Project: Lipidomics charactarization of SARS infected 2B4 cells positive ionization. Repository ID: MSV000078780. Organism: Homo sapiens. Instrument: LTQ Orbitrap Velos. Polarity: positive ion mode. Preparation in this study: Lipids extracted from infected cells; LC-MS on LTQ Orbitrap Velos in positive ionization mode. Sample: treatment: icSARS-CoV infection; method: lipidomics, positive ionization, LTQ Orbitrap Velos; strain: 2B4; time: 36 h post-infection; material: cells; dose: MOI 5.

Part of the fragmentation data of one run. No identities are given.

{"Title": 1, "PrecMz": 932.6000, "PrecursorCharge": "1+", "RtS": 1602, "peak_list": [[236.1571, 4], [259.1990, 7], [283.0903, 4], [286.9164, 100], [287.9192, 39], [349.2069, 7], [455.5007, 4], [486.2856, 4], [627.5656, 16], [630.0220, 6], [635.3425, 4], [638.4031, 5], [648.3514, 7], [668.6478, 9], [672.6270, 12], [674.6124, 19], [680.4987, 5], [691.3452, 15], [723.7028, 6], [729.4892, 9], [747.4373, 37], [749.6006, 4], [785.5493, 6], [791.5013, 7], [803.5573, 7], [841.9010, 9], [859.7089, 7], [872.6458, 5], [876.7906, 11], [886.8444, 10], [888.7449, 4], [903.6434, 18], [906.3508, 6], [914.6547, 52], [915.7340, 8], [924.1445, 6]]}

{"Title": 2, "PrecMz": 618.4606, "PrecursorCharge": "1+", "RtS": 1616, "peak_list": [[279.2260, 3], [529.2189, 4], [531.3752, 11], [583.4157, 3], [600.4200, 16], [601.3414, 100]]}

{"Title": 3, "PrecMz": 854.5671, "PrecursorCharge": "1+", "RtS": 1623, "peak_list": [[183.9828, 27], [187.9621, 3], [259.1259, 24], [338.4156, 6], [517.3938, 4], [526.3955, 5], [544.3282, 41], [551.4532, 3], [570.1437, 4], [577.6320, 6], [578.6210, 4], [579.5651, 10], [611.4338, 4], [628.5954, 13], [655.5881, 100], [656.4036, 5], [669.5916, 16], [713.5847, 8], [716.5460, 5], [749.5291, 4], [756.6588, 6], [764.7416, 5], [767.5001, 5], [781.7434, 4], [794.6261, 26], [795.6445, 7], [796.6636, 6], [799.3589, 5], [801.3717, 4], [818.6852, 13], [819.7069, 10], [835.3912, 8], [836.6151, 78], [837.5596, 68], [838.4426, 6], [846.0020, 4]]}

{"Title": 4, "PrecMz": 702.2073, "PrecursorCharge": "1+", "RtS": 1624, "peak_list": [[184.0231, 47], [228.2619, 7], [270.2971, 13], [285.3452, 7], [286.2768, 21], [287.3402, 9], [297.1396, 10], [339.3241, 21], [340.0776, 6], [341.0969, 7], [355.1258, 10], [364.2213, 96], [364.8744, 7], [371.0276, 22], [404.3983, 6], [429.1260, 30], [442.7896, 6], [445.0717, 45], [485.4576, 7], [530.4070, 9], [540.6664, 8], [604.4491, 8], [642.4821, 6], [646.5040, 15], [656.6388, 10], [658.4779, 6], [666.0753, 6], [667.1028, 61], [674.5041, 7], [683.6826, 33], [684.5396, 100], [685.4514, 72], [686.1063, 6], [693.3278, 7], [694.1902, 6], [695.0186, 8]]}

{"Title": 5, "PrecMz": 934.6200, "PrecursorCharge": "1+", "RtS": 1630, "peak_list": [[283.0501, 15], [286.9460, 7], [650.3997, 4], [652.6458, 10], [673.6284, 14], [674.5618, 100], [676.6456, 8], [693.4522, 3], [916.7542, 23], [917.6574, 4]]}

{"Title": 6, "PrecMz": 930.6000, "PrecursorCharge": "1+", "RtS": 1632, "peak_list": [[269.1700, 6], [271.3234, 7], [287.0963, 7], [331.1497, 7], [332.1959, 7], [351.2228, 6], [472.3441, 12], [517.4151, 7], [572.4302, 6], [577.4175, 7], [619.5187, 13], [631.5417, 8], [670.5930, 11], [690.5397, 7], [692.8105, 10], [696.6194, 9], [782.5751, 9], [783.5903, 7], [801.5313, 14], [818.3587, 6], [825.6571, 7], [843.3153, 8], [852.7385, 6], [854.6955, 7], [855.8504, 7], [857.7028, 7], [874.5370, 14], [885.1312, 7], [892.6072, 10], [894.4880, 12], [900.3486, 15], [908.4265, 6], [912.5607, 100], [913.6588, 37], [914.8580, 9], [930.6064, 69]]}

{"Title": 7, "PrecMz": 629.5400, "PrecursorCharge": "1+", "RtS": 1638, "peak_list": [[131.0031, 4], [145.0359, 7], [147.0499, 5], [149.0724, 4], [159.0612, 6], [161.0800, 6], [163.0947, 11], [171.0664, 4], [173.0681, 6], [175.0865, 10], [177.1035, 5], [187.0966, 6], [189.1733, 7], [201.1033, 8], [203.1192, 10], [215.1447, 5], [229.1524, 5], [249.2061, 4], [261.1520, 4], [267.2133, 19], [269.2067, 6], [270.1785, 5], [271.2075, 21], [275.1641, 4], [289.2098, 27], [327.3193, 10], [339.2841, 4], [341.2854, 76], [342.2851, 77], [343.2724, 30], [345.2634, 100], [361.2924, 4], [537.5615, 5], [555.4937, 12], [573.5420, 7], [611.5211, 4]]}

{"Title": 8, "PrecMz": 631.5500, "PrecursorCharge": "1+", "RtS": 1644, "peak_list": [[145.0669, 9], [159.0673, 8], [161.1001, 9], [163.1200, 16], [164.1068, 8], [173.0931, 6], [175.1027, 10], [176.1015, 6], [177.1252, 7], [187.1127, 7], [189.1209, 10], [190.1246, 7], [201.1126, 8], [203.1220, 7], [215.1165, 7], [216.1405, 7], [267.2315, 22], [268.2408, 17], [271.2177, 14], [272.2022, 14], [289.2307, 22], [290.2359, 26], [291.2276, 8], [327.2599, 9], [328.2742, 12], [341.2944, 19], [342.3073, 21], [343.2953, 9], [345.2774, 68], [346.2762, 100], [347.2669, 23], [556.5544, 20], [557.5613, 8], [574.5861, 9], [575.4520, 11], [613.4885, 7]]}

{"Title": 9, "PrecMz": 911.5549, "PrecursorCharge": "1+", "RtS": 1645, "peak_list": [[282.9992, 44], [629.6028, 22], [650.5948, 3], [651.5708, 100], [669.6054, 6]]}

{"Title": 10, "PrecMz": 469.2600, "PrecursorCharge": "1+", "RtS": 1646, "peak_list": [[363.2026, 7], [397.3036, 4], [399.1792, 21], [433.2805, 63], [469.2568, 100]]}

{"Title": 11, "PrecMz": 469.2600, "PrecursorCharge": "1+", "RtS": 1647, "peak_list": [[383.1368, 4], [399.1737, 46], [413.3422, 8], [433.2935, 100], [451.3156, 6]]}

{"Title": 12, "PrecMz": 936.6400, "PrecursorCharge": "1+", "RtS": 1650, "peak_list": [[282.9768, 9], [528.3600, 5], [529.3240, 4], [638.3533, 3], [639.3842, 4], [654.6495, 6], [675.5537, 10], [676.5768, 52], [677.3798, 4], [693.4247, 6], [694.4274, 19], [695.3882, 23], [732.4667, 10], [733.4718, 28], [749.4735, 10], [750.4720, 57], [751.4565, 100], [788.5935, 5], [789.5489, 13], [806.7000, 14], [807.5209, 23], [845.6253, 11], [862.8278, 3], [863.5314, 7], [901.5845, 20], [918.6166, 4], [919.6664, 3]]}

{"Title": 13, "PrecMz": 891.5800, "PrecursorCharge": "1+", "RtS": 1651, "peak_list": [[346.2825, 4], [505.3264, 7], [506.3195, 5], [507.2751, 4], [539.3489, 8], [604.8418, 3], [606.4571, 4], [607.3238, 5], [609.6005, 4], [611.4344, 4], [629.5995, 19], [630.5908, 33], [631.5908, 100], [639.4165, 5], [649.6065, 3], [651.5342, 3], [706.6501, 9], [817.6918, 3], [831.6050, 12], [835.4624, 4], [847.4026, 6], [855.5245, 5], [856.5974, 7], [862.5881, 12], [863.6428, 3], [873.6954, 41], [874.6098, 14]]}

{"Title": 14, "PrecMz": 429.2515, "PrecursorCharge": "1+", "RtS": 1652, "peak_list": [[317.0943, 4], [341.0155, 12], [373.1838, 100], [374.2037, 5], [411.2808, 11]]}

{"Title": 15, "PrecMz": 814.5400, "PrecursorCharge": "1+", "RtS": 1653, "peak_list": [[184.0015, 4], [594.3874, 5], [603.5587, 4], [627.5891, 9], [628.5997, 15], [629.5516, 100], [630.2036, 5], [796.5435, 12]]}

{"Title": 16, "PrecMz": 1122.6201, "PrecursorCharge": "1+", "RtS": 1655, "peak_list": [[289.1804, 14], [475.3406, 3], [573.3047, 18], [741.4520, 4], [759.5784, 7], [857.4830, 100], [873.5646, 3], [909.5254, 6], [989.5838, 18], [1007.5809, 7], [1105.6853, 21]]}

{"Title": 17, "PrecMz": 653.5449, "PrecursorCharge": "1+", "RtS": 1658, "peak_list": [[143.0508, 8], [145.1415, 9], [157.0390, 11], [159.0701, 10], [169.0506, 8], [171.0688, 12], [173.0636, 7], [183.0574, 8], [185.0756, 13], [187.0534, 7], [197.1629, 6], [199.0959, 11], [201.0809, 12], [203.0993, 8], [211.0793, 8], [213.0865, 13], [215.0830, 8], [225.0805, 7], [227.1071, 8], [239.0989, 6], [241.0980, 6], [267.1840, 19], [295.2072, 16], [313.2180, 10], [341.2677, 100], [342.2516, 14], [351.2414, 8], [367.2477, 17], [369.2650, 40], [385.3135, 6], [447.1643, 8], [579.3439, 8], [597.3188, 74], [598.3489, 16], [635.4927, 14], [653.5506, 76]]}

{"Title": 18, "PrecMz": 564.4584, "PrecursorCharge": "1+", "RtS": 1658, "peak_list": [[149.1033, 1], [231.1382, 1], [249.1138, 2], [250.1613, 1], [270.2513, 33], [271.2112, 3], [321.1804, 9], [332.3156, 1], [380.2896, 1], [398.1869, 2], [416.2656, 1], [457.2547, 1], [458.1915, 5], [508.4840, 2], [546.4534, 22], [547.4371, 5], [564.4555, 100]]}

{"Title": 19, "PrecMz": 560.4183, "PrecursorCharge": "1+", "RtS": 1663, "peak_list": [[218.0293, 4], [235.0528, 4], [251.1809, 6], [270.2800, 6], [291.3162, 9], [301.3210, 6], [337.3735, 4], [338.2090, 4], [369.1063, 3], [383.3922, 3], [397.3307, 6], [408.1798, 3], [417.2405, 19], [419.3708, 6], [447.3145, 4], [448.1453, 3], [455.3452, 3], [458.3462, 6], [460.4538, 5], [473.3595, 6], [490.4183, 3], [500.4803, 10], [501.3529, 6], [504.3791, 86], [513.2711, 3], [514.4250, 11], [516.2471, 7], [518.3898, 7], [522.5945, 13], [524.4905, 11], [525.4147, 8], [530.5310, 7], [542.4598, 100], [543.3875, 65], [551.3729, 6], [552.1931, 3]]}

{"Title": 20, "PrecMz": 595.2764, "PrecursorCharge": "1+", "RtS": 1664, "peak_list": [[239.1674, 35], [321.9889, 26], [539.3549, 5], [576.5374, 3], [577.5920, 14], [578.2479, 100]]}

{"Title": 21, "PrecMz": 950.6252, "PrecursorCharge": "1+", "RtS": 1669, "peak_list": [[543.2992, 3], [597.1973, 4], [653.2602, 22], [691.4402, 6], [709.3149, 73], [747.4469, 16], [765.3865, 100], [803.5908, 7], [820.7905, 3], [821.5375, 13], [859.6162, 5]]}

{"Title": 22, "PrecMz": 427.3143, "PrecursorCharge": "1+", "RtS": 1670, "peak_list": [[327.1973, 64], [345.1978, 4], [371.2005, 9], [397.2808, 11], [409.3024, 15], [410.2693, 2], [427.3154, 100]]}

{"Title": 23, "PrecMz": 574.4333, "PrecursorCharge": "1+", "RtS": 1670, "peak_list": [[184.0393, 12], [263.0425, 19], [264.1550, 9], [288.2797, 7], [298.2492, 30], [314.2629, 8], [319.1108, 100], [375.1103, 35], [399.2621, 13], [411.3969, 12], [413.2864, 7], [417.1370, 9], [427.3647, 19], [445.2578, 17], [455.3573, 11], [460.3385, 6], [476.3708, 6], [486.3703, 7], [500.4048, 18], [501.3723, 13], [514.4731, 7], [515.4114, 23], [518.2687, 90], [519.2911, 7], [528.4485, 8], [529.3985, 11], [530.5185, 7], [538.5658, 13], [539.4210, 17], [546.2733, 20], [556.3879, 93], [557.3988, 70], [562.1579, 8], [565.5571, 12], [566.4374, 7], [574.4419, 73]]}

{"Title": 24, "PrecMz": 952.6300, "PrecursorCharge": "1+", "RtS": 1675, "peak_list": [[544.4490, 3], [598.2333, 4], [653.3272, 5], [654.4001, 17], [655.3024, 17], [692.5423, 11], [693.4962, 8], [709.3414, 10], [710.3969, 51], [711.3647, 75], [748.4827, 9], [749.4354, 15], [765.4174, 9], [766.4929, 55], [767.4238, 100], [768.1304, 4], [804.7525, 6], [805.6024, 8], [822.7012, 6], [823.5317, 17], [861.6126, 7], [934.6721, 8]]}

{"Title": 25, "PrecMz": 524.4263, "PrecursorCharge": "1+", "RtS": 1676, "peak_list": [[270.2476, 100], [271.2604, 10], [506.4361, 23], [507.4221, 13]]}

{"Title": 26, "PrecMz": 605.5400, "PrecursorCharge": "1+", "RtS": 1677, "peak_list": [[135.0664, 8], [137.0817, 5], [149.0930, 7], [151.0595, 6], [163.0729, 4], [165.1214, 6], [179.1120, 4], [191.1227, 3], [239.1841, 4], [247.2243, 19], [248.2744, 3], [249.2405, 8], [263.2884, 5], [264.1827, 4], [265.2363, 100], [266.2070, 18], [267.2253, 38], [268.3180, 3], [293.2670, 13], [319.2392, 4], [320.3001, 5], [321.2730, 23], [322.2573, 6], [323.2694, 5], [341.2864, 11], [342.2962, 16], [343.2919, 10], [349.3571, 4], [363.2809, 5], [530.5994, 5], [531.5553, 21], [549.3301, 18], [587.5084, 13], [588.4408, 8]]}

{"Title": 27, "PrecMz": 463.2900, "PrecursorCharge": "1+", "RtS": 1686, "peak_list": [[363.2029, 100], [407.2735, 14], [427.3087, 78], [427.9090, 5], [433.2824, 15], [445.3173, 19]]}

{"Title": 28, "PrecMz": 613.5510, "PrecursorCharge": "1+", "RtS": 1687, "peak_list": [[145.0111, 4], [157.0206, 7], [159.0350, 5], [169.0979, 4], [171.1010, 9], [173.0258, 4], [183.0661, 4], [185.1052, 5], [187.0518, 7], [189.1268, 4], [197.2508, 4], [199.0982, 10], [201.1137, 7], [203.1002, 28], [213.0867, 7], [215.1361, 4], [227.1757, 4], [241.1495, 5], [253.2321, 10], [269.1875, 100], [271.2123, 15], [287.1897, 26], [291.2165, 7], [309.2396, 22], [325.2215, 5], [327.2408, 81], [343.2117, 10], [345.3794, 5], [358.0824, 5], [381.3291, 15], [423.3227, 4], [449.4077, 5], [557.3327, 26], [595.3572, 28], [596.3315, 17], [597.0510, 6]]}

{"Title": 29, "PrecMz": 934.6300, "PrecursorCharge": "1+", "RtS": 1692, "peak_list": [[527.3538, 7], [583.4585, 3], [637.2715, 3], [639.4877, 4], [674.5385, 8], [693.3156, 26], [731.5187, 21], [749.3868, 100], [787.4987, 12], [805.4202, 27], [843.5729, 10], [861.5833, 7], [899.6323, 12], [916.8561, 3]]}

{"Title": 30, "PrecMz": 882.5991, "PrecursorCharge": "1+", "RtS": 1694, "peak_list": [[184.0147, 18], [282.9983, 10], [284.0452, 5], [544.4265, 18], [572.4548, 12], [577.5244, 4], [578.3669, 4], [600.6310, 8], [607.7840, 4], [621.4726, 13], [622.5260, 55], [623.5596, 9], [625.5287, 4], [627.5875, 29], [648.6010, 4], [669.5566, 5], [683.5200, 12], [697.4973, 8], [723.4593, 10], [724.5114, 10], [739.5941, 4], [741.5547, 4], [752.4459, 4], [794.5721, 4], [795.4849, 38], [796.4523, 4], [822.5135, 5], [823.4663, 8], [836.8400, 4], [846.6629, 13], [847.5773, 9], [848.9178, 5], [854.7167, 6], [857.8767, 4], [864.6115, 100], [865.6097, 23]]}
